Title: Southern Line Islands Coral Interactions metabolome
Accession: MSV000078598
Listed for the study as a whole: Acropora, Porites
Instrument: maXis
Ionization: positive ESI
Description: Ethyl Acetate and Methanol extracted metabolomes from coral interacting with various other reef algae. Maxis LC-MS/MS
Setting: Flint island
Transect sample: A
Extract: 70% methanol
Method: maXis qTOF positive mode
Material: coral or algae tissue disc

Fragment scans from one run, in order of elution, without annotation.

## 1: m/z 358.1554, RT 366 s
97.0281 21
121.0991 23
147.0251 22
156.0364 46
158.9984 26
163.1485 31
165.0480 23
170.9980 37
191.0392 25
196.1096 22
217.1989 25
219.0155 23
228.0579 54
237.0623 21
252.1096 22
269.9250 25
277.1387 100
280.8408 22

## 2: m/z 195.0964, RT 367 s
95.0833 35
108.0799 44
111.0676 27
116.9325 23
119.0860 33
121.0320 100
122.0320 47
123.0830 23
130.0803 17
134.9442 35
138.9527 30
151.0637 36
156.9595 73
174.9871 26

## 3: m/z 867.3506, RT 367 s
175.1240 7
281.0980 7
317.1441 7
320.2212 8
395.4374 7
437.1140 7
451.2672 7
453.1685 100
454.1736 29
455.1656 17
534.2759 7
538.2122 7
557.7524 8
604.2415 10
633.0170 8
692.3666 9
828.5200 9
830.9509 7

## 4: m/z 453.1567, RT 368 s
104.1072 100
116.0687 25
123.0828 27
125.0026 23
164.1109 26
184.0722 74
196.0259 24
225.0000 23
277.1339 31
293.0656 25
294.8607 27
316.8496 24
320.9264 29
380.0815 23
384.3502 24
389.9347 24
422.8706 23
427.8870 29

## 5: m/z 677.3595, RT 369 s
77.9463 28
95.0832 27
137.1333 25
149.1371 25
161.1415 24
163.0602 52
163.1515 27
165.1286 35
187.1554 33
205.1560 25
243.2138 96
261.2246 100
263.2403 25
281.2078 31
353.2700 25
453.1713 31
463.9031 29
568.4495 27

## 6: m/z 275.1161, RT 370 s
97.0552 29
98.0933 28
110.0103 26
110.9769 24
112.9916 40
130.9992 50
137.0537 23
149.0118 38
149.0321 23
149.9666 27
156.0340 100
159.0254 24
181.2284 27
193.0439 24
194.0934 24
219.0207 28
234.9480 24
273.1704 42

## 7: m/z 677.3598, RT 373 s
137.1423 46
145.0509 53
147.1172 48
149.1342 39
164.1462 38
164.9146 60
173.1282 57
177.1674 48
178.1628 38
184.0744 45
243.2088 61
261.2181 100
322.0676 48
351.6616 43
353.2708 85
361.2477 46
441.6599 43
493.2370 47

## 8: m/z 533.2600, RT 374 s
104.1075 100
132.1012 39
149.1297 40
171.1141 41
178.1112 43
184.0800 38
212.1157 50
261.2242 76
275.1176 38
277.1533 45
315.0906 41
359.2080 41
365.0523 40
371.2196 72
401.9339 38
404.0236 50
413.0632 41
445.3573 38

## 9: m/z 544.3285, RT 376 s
94.0301 9
104.1063 26
125.0068 10
166.0259 7
179.0674 7
184.0746 100
246.0809 7
282.1860 8
353.1714 9
383.1641 8
395.9904 11
445.1221 11
446.8244 8
455.2617 9
463.2936 9
488.8445 9
498.2673 9
542.3093 8

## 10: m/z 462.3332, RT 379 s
104.1067 100
109.1001 21
132.1127 21
182.9772 24
229.2742 21
250.1819 24
252.1376 21
267.1684 27
271.0965 33
272.1331 22
275.2910 28
278.1450 23
316.1409 22
363.4076 25
364.9878 22
389.8438 25
403.2520 22
462.3401 58

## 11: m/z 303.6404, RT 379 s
112.9886 55
117.0678 61
118.9619 61
135.1164 62
152.0238 61
166.0593 61
167.0379 52
177.0940 52
190.0553 69
192.9556 65
201.0795 76
205.1272 56
206.0119 52
206.0604 64
239.9438 65
260.9714 52
270.9359 54
286.1857 100

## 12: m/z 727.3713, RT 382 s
121.1011 47
133.1006 44
149.1004 51
171.1173 46
173.1327 50
175.1314 43
175.1525 45
178.1205 45
223.8636 48
269.2306 71
273.1091 47
324.0391 44
403.2799 100
414.2752 43
500.2065 44
503.2605 49
547.3456 43
558.3245 51

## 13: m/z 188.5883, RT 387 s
96.9416 42
100.9567 40
109.0689 38
111.0442 37
123.0760 45
129.0636 86
130.0549 47
134.9416 53
135.9562 41
138.0717 68
147.0750 100
156.0826 37
164.0775 45
165.0874 88
167.0791 62
168.0814 44
177.0807 38
181.9958 49

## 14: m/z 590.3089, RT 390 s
104.1127 44
146.9842 87
177.0066 40
184.0747 38
245.2699 39
251.1339 43
279.1984 42
293.1675 41
294.0679 50
333.2727 42
361.2444 39
397.0926 40
466.8179 39
531.2408 57
532.2375 39
533.2670 43
587.3213 100
588.3210 49

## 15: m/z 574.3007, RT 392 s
96.0910 17
104.1107 30
155.0126 20
163.1507 19
173.0200 30
177.1628 18
184.0765 26
209.1346 18
235.1313 19
289.1665 18
305.1783 21
307.1041 17
349.2028 19
354.9992 19
363.2671 17
389.3050 100
390.3087 49
412.1899 17

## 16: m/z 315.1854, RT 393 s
109.0959 44
120.0804 54
121.1043 49
132.0944 57
147.0803 48
157.0638 100
158.0682 54
159.1184 45
162.9423 46
167.0199 49
171.0802 56
173.0986 46
187.1124 51
188.1147 64
199.1131 45
208.8670 48
214.1555 53
225.0563 53

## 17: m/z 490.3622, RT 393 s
104.1062 100
105.1041 35
107.0928 35
132.1017 47
170.1261 31
204.0396 33
216.1349 32
252.1438 27
277.1997 28
304.6778 39
331.8532 33
347.2268 28
414.3304 34
434.2709 31
445.2397 35
471.2489 33
477.1826 29
488.2990 28

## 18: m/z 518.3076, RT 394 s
90.1076 32
104.1083 100
177.1734 31
184.0741 48
227.1033 25
243.2093 50
248.1334 24
253.1404 23
265.2620 23
289.1537 33
292.0676 23
298.1331 23
322.1107 22
356.1213 26
362.4065 24
440.7530 26
459.2484 74
460.2475 23

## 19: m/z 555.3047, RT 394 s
98.9851 8
104.1067 5
151.1489 4
153.0488 4
177.0308 6
233.0910 31
234.0940 9
239.2444 6
241.1848 4
251.1015 6
289.1540 100
290.1580 24
290.2812 5
291.1996 5
293.1879 4
307.1628 9
313.2739 5
552.3676 6

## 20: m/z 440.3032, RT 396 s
98.9845 21
107.0845 10
127.0737 10
142.0240 10
155.0101 19
179.1447 11
182.0571 11
220.0147 11
266.2822 100
266.3167 13
267.2849 17
268.2838 12
284.2871 33
285.2910 16
285.3142 12
297.0104 11
318.1755 14
380.2554 16

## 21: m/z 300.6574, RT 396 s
105.0756 73
117.9957 68
122.0096 77
133.1029 71
140.1471 73
147.1141 85
178.0647 69
193.0634 92
207.1418 69
210.1058 87
214.1187 66
221.9557 69
225.0563 84
236.8552 81
252.9441 87
258.2816 100
275.1027 84
298.3531 76

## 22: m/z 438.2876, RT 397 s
97.0338 10
97.1064 11
182.1167 10
222.1457 9
236.8125 9
266.2847 100
267.2876 35
276.1272 11
284.2914 28
285.3076 14
310.9566 11
318.1743 27
319.1848 9
364.2633 9
369.0641 9
419.3289 9
420.2843 13
438.2816 9

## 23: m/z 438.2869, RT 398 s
142.0263 11
155.0113 13
163.9350 11
173.0334 10
178.0889 11
185.1161 10
194.9573 11
266.2836 100
267.2871 39
276.1143 10
284.2929 52
298.2025 11
307.2128 13
318.1784 16
335.1762 11
364.2594 14
365.1975 12
438.2881 11

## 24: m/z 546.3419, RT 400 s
104.1082 34
112.1122 16
125.0006 13
163.1405 13
184.0741 100
185.0759 15
221.1350 14
319.2201 14
348.0804 13
365.3109 25
413.7795 14
445.2552 14
455.4103 15
457.3663 15
462.7797 16
483.4116 13
485.2672 24
514.0381 13

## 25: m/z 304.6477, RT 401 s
95.0849 38
103.0553 42
104.1087 38
121.0923 38
136.9317 58
155.0572 52
173.0577 37
177.0674 46
181.0223 38
184.0746 66
226.1445 38
240.0929 50
242.9188 44
251.1618 42
261.1636 100
270.1534 49
279.1583 39
299.1271 48

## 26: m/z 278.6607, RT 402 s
104.1082 66
112.9923 51
131.0031 30
136.9296 27
138.9125 23
149.0146 21
158.0405 26
163.1252 21
181.0677 25
184.0716 100
192.9525 42
210.9682 40
241.0098 31
254.9997 48
261.1577 42
262.0397 22
275.8723 21
277.1410 23

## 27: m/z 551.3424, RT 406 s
104.1091 43
123.0119 43
181.0759 42
184.0748 100
241.0096 68
277.2029 42
290.9291 55
308.1430 49
310.0795 41
316.6683 51
333.6577 43
365.2963 43
389.3185 69
425.2470 60
439.2473 41
464.2108 41
469.0737 55
496.0882 46

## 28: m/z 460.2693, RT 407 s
120.9675 22
145.9984 22
158.1244 27
176.9897 48
205.1185 22
209.0827 23
209.1346 25
219.1740 24
286.2009 41
320.3875 26
342.2624 100
365.0864 22
373.2703 22
373.3280 31
417.2396 62
419.2592 35
457.3108 41
458.2839 24

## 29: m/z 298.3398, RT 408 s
69.9091 70
103.0593 70
104.1049 70
109.1021 61
110.9770 82
113.0266 70
133.1005 61
137.0817 57
150.0521 59
158.1886 100
158.2062 66
184.0727 90
184.2014 68
194.9902 58
197.1334 58
224.1375 66
254.1039 58
255.0376 61

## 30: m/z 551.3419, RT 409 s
104.1070 76
137.1356 27
166.0852 21
184.0728 100
241.0076 21
252.0506 27
270.0590 22
296.0820 25
372.2258 24
384.2486 25
403.2005 21
436.1734 21
472.4040 25
481.2005 21
491.2555 23
505.3529 22
520.2490 23
531.3715 21

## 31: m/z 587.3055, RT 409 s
104.1066 79
121.0640 61
123.0431 71
147.0154 86
192.1053 74
206.0264 67
280.9908 57
293.1661 69
314.0391 61
321.1438 57
329.1147 70
367.2123 57
375.1654 69
445.2692 100
482.3546 74
517.2072 74
537.7866 61
538.2973 80

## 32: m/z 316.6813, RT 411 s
123.0541 61
123.1177 53
128.1149 51
142.0172 48
167.0511 66
192.0198 53
192.9607 100
210.9691 57
222.0206 48
231.9343 62
240.0262 60
254.9904 51
261.1712 56
269.0101 50
280.0674 49
281.1744 74
295.1512 61
296.0562 51

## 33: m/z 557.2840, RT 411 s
95.0832 27
104.1086 51
141.1622 31
168.0739 44
215.1182 24
221.2480 28
239.2374 61
240.2397 59
271.3198 24
288.1694 26
313.2732 100
314.2707 29
367.1933 25
426.2952 25
438.3003 24
445.2961 34
471.7684 29
533.3372 26

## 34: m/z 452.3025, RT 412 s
117.0958 26
123.0429 21
170.9866 21
204.0852 23
231.0558 22
244.9800 23
258.9976 28
274.9443 23
280.2998 100
281.2984 29
298.3016 20
316.0418 23
321.2112 21
355.1493 20
365.2136 20
391.2086 20
397.1678 22
449.2838 32

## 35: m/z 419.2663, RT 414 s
99.9950 47
124.9935 49
146.9814 100
153.0538 43
157.0788 45
175.0340 46
221.0532 81
237.1096 80
238.1436 55
276.0511 43
286.3103 53
293.1777 45
309.1376 42
321.1391 46
337.1974 54
366.8991 43
371.2084 44
417.2667 53

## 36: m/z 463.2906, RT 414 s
126.0415 69
150.0641 88
168.0815 60
179.9314 68
184.0719 57
192.1354 57
228.1725 61
289.2038 57
289.2715 67
292.3015 76
307.0414 60
311.3114 61
313.1998 60
324.2397 100
359.2006 98
371.0895 61
383.1494 76
461.3138 74

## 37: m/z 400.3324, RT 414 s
67.0174 61
98.9813 49
119.0857 72
132.1013 53
133.0685 56
136.9397 47
143.0101 66
181.0412 47
184.1178 50
192.9582 47
218.9945 48
262.1431 50
275.1160 46
278.0587 53
281.1072 47
286.3104 100
297.9408 54
318.1294 49

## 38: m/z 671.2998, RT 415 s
195.0042 25
199.0677 47
265.0100 30
283.0189 100
284.0364 32
295.1303 28
330.1225 29
375.2516 27
421.2360 26
451.7015 27
472.3818 25
491.2490 32
492.2640 38
509.2672 26
555.8534 30
560.2450 27
605.1278 33
669.4135 26

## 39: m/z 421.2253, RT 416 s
123.1203 18
141.0935 17
146.9814 18
149.0835 20
154.0528 16
154.0824 15
187.0790 15
196.0704 16
230.9289 16
266.1837 15
310.2096 14
315.2394 16
321.1398 35
331.2158 15
387.3917 15
419.2231 14
419.2807 100
419.3372 26

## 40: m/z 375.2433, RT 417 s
121.1012 62
155.1218 79
161.1057 62
161.1360 59
210.1464 62
232.2647 100
233.0723 60
235.1736 71
256.2154 69
265.1002 64
275.1228 66
311.9051 85
319.7968 69
326.9803 62
332.4013 60
347.8729 72
353.3738 91
360.3523 66

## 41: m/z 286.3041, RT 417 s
102.0920 50
112.9846 47
121.0773 48
122.9196 52
131.0035 95
136.9323 100
144.0907 50
152.0216 53
154.9486 54
155.0889 52
170.0331 46
174.0772 59
184.0750 57
184.9510 53
224.0517 56
258.2364 48
284.0958 57
284.3327 52

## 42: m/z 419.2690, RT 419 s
123.0563 10
136.9305 11
141.0533 10
157.0839 12
160.1144 11
169.0533 11
180.8726 9
223.9293 10
237.1098 10
266.1367 9
268.2955 10
292.1088 10
293.1348 16
309.2079 10
357.0088 11
375.1421 9
417.2440 11
419.2752 100

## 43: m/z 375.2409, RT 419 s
109.1002 100
155.0078 43
174.9367 83
215.1794 57
230.8503 87
267.0970 62
290.9295 62
294.9015 60
305.1473 89
306.8813 70
308.1623 67
316.1943 75
319.1814 71
319.2311 46
331.1510 70
335.9818 68
365.1516 70
373.2209 62

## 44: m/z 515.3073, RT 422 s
93.0714 40
104.1105 29
120.9675 33
186.2086 31
207.1360 28
216.1466 31
235.1032 35
237.0451 29
249.1125 32
249.1848 29
251.0704 31
270.3072 48
285.2032 27
329.1827 29
354.3207 33
457.2661 100
459.2778 56
459.3115 35

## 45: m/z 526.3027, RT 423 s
117.0914 10
149.1367 9
155.0106 17
173.0203 15
184.0736 42
196.0394 9
203.0911 8
255.1361 9
267.2669 9
294.9215 9
296.1671 9
341.3052 100
342.3120 27
354.3061 21
355.3018 14
356.1475 10
428.0178 8
464.2214 11

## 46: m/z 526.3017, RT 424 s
106.0489 20
133.0844 11
155.0112 36
157.0836 10
173.0176 17
177.0646 10
183.1763 10
184.0731 18
297.1165 13
312.1718 11
341.3030 100
342.3085 55
342.9901 11
343.3026 15
354.2989 22
421.2625 11
422.2903 10
504.8373 11

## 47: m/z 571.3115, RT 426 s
106.0612 15
119.9560 11
165.0883 14
177.1135 11
184.0713 58
223.0451 12
241.1413 13
247.2060 12
258.1041 11
275.1784 12
291.1531 13
291.2292 33
293.1696 71
300.9059 12
301.1401 100
302.1415 36
335.1316 14
486.2599 14

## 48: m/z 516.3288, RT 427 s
104.1036 30
115.0350 34
115.0799 38
146.9812 33
182.1084 35
205.9888 40
213.0935 31
235.1241 32
238.0515 30
240.1563 32
301.1427 91
315.0974 30
320.1986 33
355.0289 33
438.8994 38
457.2684 100
459.2882 61
495.1352 30

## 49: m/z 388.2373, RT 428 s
119.0943 33
134.0943 31
136.9373 34
137.0584 33
149.1003 32
172.9519 33
176.1056 100
179.9767 33
216.0997 36
223.0601 51
225.0446 62
267.3244 32
271.8571 45
272.3299 32
277.1697 41
283.1463 34
385.2905 36
386.2958 95

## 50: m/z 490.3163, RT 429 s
120.9657 12
176.9905 29
182.0517 9
322.3135 12
353.3042 10
367.3173 12
401.1704 11
427.2619 13
429.2709 15
437.1870 10
445.2658 28
445.3310 11
446.2703 9
447.2828 100
448.2862 15
487.3644 11
488.3782 9
490.3098 11

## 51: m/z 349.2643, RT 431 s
107.0844 13
108.0899 15
109.1020 15
123.0814 41
124.0804 28
124.1203 14
135.1132 14
137.0947 18
151.1194 15
179.1422 100
181.1561 15
199.0663 14
220.8715 13
263.1976 17
275.1982 17
293.2090 43
317.3910 17
347.2028 14

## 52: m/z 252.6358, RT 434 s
118.0669 14
118.9211 44
121.0660 13
131.0646 18
136.9325 100
137.1306 17
140.0101 17
146.9499 16
157.0113 15
157.1036 14
172.9492 31
174.9488 32
194.0879 19
199.0944 25
200.9353 18
234.1792 16
235.0390 16
249.0464 17

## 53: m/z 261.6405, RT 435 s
96.9966 42
122.1042 51
125.1006 43
133.1006 42
136.9308 100
140.8949 45
154.9384 43
163.9782 41
168.9575 43
184.9832 45
191.0115 54
197.0302 57
202.9722 41
215.0742 41
223.1109 61
231.1376 47
233.2424 62
251.0958 57

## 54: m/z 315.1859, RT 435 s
104.1108 56
111.0862 36
116.9818 37
119.0858 36
120.9326 38
136.9287 100
145.1029 41
147.0587 36
154.9376 39
169.0946 35
179.9742 45
188.1094 37
191.0417 48
195.9895 32
196.9520 46
229.1929 45
240.0919 42
292.1291 38

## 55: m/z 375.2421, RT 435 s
109.1002 62
136.9347 95
159.0508 83
159.1110 63
164.9814 87
165.0197 67
187.1425 77
195.0349 68
201.0513 80
228.8766 88
256.8178 62
261.1450 63
262.0788 77
270.1307 63
314.2082 83
320.2240 70
321.1472 72
373.2276 100

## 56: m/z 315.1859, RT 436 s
109.1041 21
118.9196 33
136.9299 100
140.9277 25
151.1511 20
152.9649 25
154.9395 55
171.0983 24
172.9533 23
175.9249 20
179.0698 23
192.9563 62
193.0500 23
208.9818 21
210.9619 33
211.9647 22
220.1119 26
313.3860 25

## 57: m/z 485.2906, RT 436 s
145.9967 3
176.9940 10
195.0039 5
291.2310 3
294.3151 6
365.0024 3
419.1771 4
427.2568 8
428.2582 5
445.2694 100
446.2736 7
448.7108 4
461.2233 3
464.2571 3
466.3291 4
466.3914 4
467.3375 5
482.3588 6

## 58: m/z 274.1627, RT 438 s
118.9198 30
136.9322 100
137.0998 13
154.9420 47
172.9541 11
179.9546 12
192.9538 27
194.9533 14
194.9839 13
195.1173 11
196.9761 12
209.0272 12
210.9697 15
214.9897 20
219.1319 13
228.1894 11
232.9890 12
234.9496 11

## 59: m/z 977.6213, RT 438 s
106.0567 20
283.1486 19
294.3214 21
295.0639 18
343.2350 18
349.1745 28
466.3281 100
468.3423 28
488.3092 23
490.3216 21
507.2847 17
510.2897 81
510.3394 17
510.3936 31
511.2951 30
511.3915 29
575.4337 18
653.3441 22

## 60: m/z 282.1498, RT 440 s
98.0714 70
102.0914 80
105.0670 94
118.9181 85
138.9590 80
151.0945 76
154.9427 76
167.1403 87
170.9079 70
188.0076 70
194.9945 80
228.9914 78
230.9429 100
232.1302 96
234.9590 81
240.2821 87
240.9212 76
257.1421 85

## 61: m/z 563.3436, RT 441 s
125.0556 9
149.0928 9
189.1040 10
255.9472 10
275.1815 9
293.1362 15
293.1726 100
294.1746 16
297.2375 9
305.2069 10
333.1775 9
359.1962 9
463.2488 13
468.2716 8
473.3000 12
519.4532 8
561.3390 20
561.3824 11

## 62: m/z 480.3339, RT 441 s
85.0949 13
95.0906 12
104.1166 15
153.0707 11
155.0080 18
165.0935 11
173.0217 12
184.0722 11
198.0492 12
238.1616 13
263.1974 13
308.3292 100
308.3718 16
309.3324 51
310.3326 17
326.3433 26
327.3459 11
447.3625 11

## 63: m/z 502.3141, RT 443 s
104.1065 54
108.0857 36
158.9074 47
168.9959 44
175.1127 36
176.9962 46
197.1192 36
242.0910 41
319.1806 36
336.9192 36
379.3138 59
390.1969 37
409.0274 46
411.2040 42
459.2835 84
460.2938 100
460.3503 46
489.6760 43

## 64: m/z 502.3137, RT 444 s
98.9884 36
104.1054 32
112.9970 33
177.1257 34
209.1231 29
220.1476 41
231.1253 31
241.1971 28
270.8965 36
277.2527 29
341.2040 31
345.1878 32
362.8727 29
368.2079 31
445.2649 35
459.2882 100
460.2889 42
466.2673 30

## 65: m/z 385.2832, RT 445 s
107.0866 53
111.0483 44
112.9948 45
119.0856 100
123.0119 46
125.1314 47
132.0854 45
149.1009 50
175.1490 44
181.0505 48
199.0551 48
212.0489 57
249.2287 75
275.1257 56
280.0901 67
284.9343 46
325.0213 45
332.0381 59

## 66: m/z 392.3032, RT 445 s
136.0758 51
141.0673 45
143.0791 43
150.0239 48
152.0727 45
167.0456 47
178.1098 67
208.9878 54
225.0771 44
233.1752 53
235.1001 45
256.1895 51
262.1797 100
276.1997 47
282.1324 54
308.2246 54
346.2816 48
378.1235 46

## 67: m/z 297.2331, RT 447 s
104.1074 93
112.9907 32
118.9191 26
125.0011 24
135.9233 26
136.9307 100
139.0350 18
154.9409 69
162.9469 71
166.0627 23
172.9544 19
180.9562 24
182.9877 17
184.0718 50
192.9567 28
198.9670 22
210.9684 19
228.9804 19

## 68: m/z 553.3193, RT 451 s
121.0624 54
125.0937 55
143.0802 54
161.1284 56
196.1233 63
211.1495 73
224.1582 53
225.1221 52
235.1461 100
277.0972 53
283.1534 56
309.2198 69
343.1925 53
366.1410 53
371.2086 57
466.7965 56
493.2732 72
553.3161 79

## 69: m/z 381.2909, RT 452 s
107.0529 47
107.0824 34
123.0793 100
135.0780 35
159.1208 44
161.1383 41
174.1318 41
175.1471 65
177.1627 43
229.1866 38
243.1390 39
275.2841 50
293.2047 44
318.1788 42
321.2764 35
331.2768 36
362.1297 47
367.2000 42

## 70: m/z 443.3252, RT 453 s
109.0647 90
109.1000 81
111.0462 96
155.0125 73
165.1243 98
175.0338 77
187.1549 75
189.0166 83
206.1745 89
235.0512 90
300.1537 94
304.0942 75
392.4730 83
397.2745 90
401.1440 73
402.2650 96
406.1826 100
441.3463 81

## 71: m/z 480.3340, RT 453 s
98.9587 9
104.1095 11
109.1010 9
125.0001 9
135.0387 9
155.0086 24
241.8776 9
255.0853 8
256.1163 9
308.3314 100
309.3366 29
310.3390 13
326.3342 12
327.3438 29
341.1806 10
405.8259 9
478.2988 17
480.3271 10

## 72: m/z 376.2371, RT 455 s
58.0454 22
119.0508 27
136.0605 24
136.1096 23
137.1009 22
155.1042 23
161.1432 28
165.0910 25
183.0254 24
211.1512 22
220.8774 22
239.1056 26
264.1189 100
265.1427 23
267.1387 22
297.0752 23
316.2206 31
374.2997 44

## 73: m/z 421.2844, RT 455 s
97.0572 43
111.0419 52
123.0792 46
131.0030 47
135.0293 40
137.1469 48
140.1467 47
149.1293 55
167.1098 44
207.1330 49
250.1439 47
253.1496 48
309.1218 48
311.2229 43
326.1991 42
329.1643 41
415.1852 41
419.2735 100

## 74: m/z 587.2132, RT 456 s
207.0983 37
235.1243 39
264.1668 44
305.2207 41
307.1941 39
307.2185 40
307.2639 38
374.2816 38
377.2718 39
389.1985 37
445.4025 40
485.9081 40
503.4065 44
543.2305 100
552.8340 50
554.3795 38
583.8911 61
584.3931 41
